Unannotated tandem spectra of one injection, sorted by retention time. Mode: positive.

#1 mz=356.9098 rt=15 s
311.002 5
288.923 20
220.935 62
124.117 3
90.977 100
53.901 3

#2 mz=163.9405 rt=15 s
147.902 34
108.866 34
107.034 33
104.043 100
103.095 48
103.039 84
102.092 36
80.104 35
62.982 96
61.085 44
61.078 33
60.081 89
55.962 29
55.935 28
53.978 25

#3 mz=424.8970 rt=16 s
365.103 10
288.922 27
240.917 4
228.055 5
220.935 52
218.920 5
151.096 5
140.068 6
130.148 3
91.868 6
90.977 100
82.945 10

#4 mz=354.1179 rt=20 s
354.118 100
257.030 5
247.735 6
227.051 10
219.035 35
218.920 10
218.041 14
158.964 17
158.019 7
90.977 39
87.031 5
84.081 9
82.945 28
80.948 20

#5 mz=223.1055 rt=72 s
223.106 100
178.084 10
177.103 11
148.082 7
137.046 8
124.979 8
91.935 7
84.960 9
69.045 6
57.979 6
53.032 6

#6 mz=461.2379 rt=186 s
461.233 64
365.224 4
364.221 46
349.155 8
348.190 8
348.153 100
347.169 2
346.210 4
330.144 7
328.201 3
318.215 14
302.148 15
251.137 27
249.085 40
233.127 6
231.074 13
230.090 4
154.084 9
138.053 8
86.096 5
72.081 3
70.065 12

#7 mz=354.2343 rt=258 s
354.235 100
335.220 8
66.074 5

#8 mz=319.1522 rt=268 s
319.152 100
203.095 7
164.882 5
159.209 5

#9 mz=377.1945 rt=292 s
377.193 100
314.226 5
300.820 4
293.790 5
219.008 5
154.186 4
112.866 5

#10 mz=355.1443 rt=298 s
337.253 46
265.183 46
265.155 42
245.154 64
215.179 43
213.164 100
211.150 39
210.850 44
199.148 54
147.117 90
145.102 61
143.075 37
121.101 47
98.035 37
95.086 82
82.108 39
81.070 71
56.969 30

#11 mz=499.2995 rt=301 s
301.136 27
262.147 8
261.144 100
62.982 46
56.981 3
55.965 3

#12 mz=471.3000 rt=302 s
453.290 16
437.917 6
273.138 48
255.127 100
237.116 20
206.979 5
78.063 4
59.013 4

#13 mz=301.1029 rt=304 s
301.103 100
279.229 6
279.125 4
255.126 6
240.232 30
141.173 5
118.972 9
91.867 4
70.032 4
62.982 15

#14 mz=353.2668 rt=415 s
353.267 100
255.791 7
230.825 7
230.142 9
90.977 13
80.948 8

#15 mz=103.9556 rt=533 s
62.930 100
60.081 7
58.066 6

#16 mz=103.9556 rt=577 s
68.925 6
62.930 100
57.986 5

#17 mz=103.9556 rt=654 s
102.218 6
101.656 5
88.398 5
74.660 5
72.412 6
66.721 6
62.930 100
56.716 5
51.921 5

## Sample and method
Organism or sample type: Pseudomonas psychrophila
MS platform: Q Exactive
Study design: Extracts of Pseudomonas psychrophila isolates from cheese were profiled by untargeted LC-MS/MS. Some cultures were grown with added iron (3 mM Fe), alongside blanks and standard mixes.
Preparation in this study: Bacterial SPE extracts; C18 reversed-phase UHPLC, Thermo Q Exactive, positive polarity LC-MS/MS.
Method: C18 RP, positive, Q Exactive
Project: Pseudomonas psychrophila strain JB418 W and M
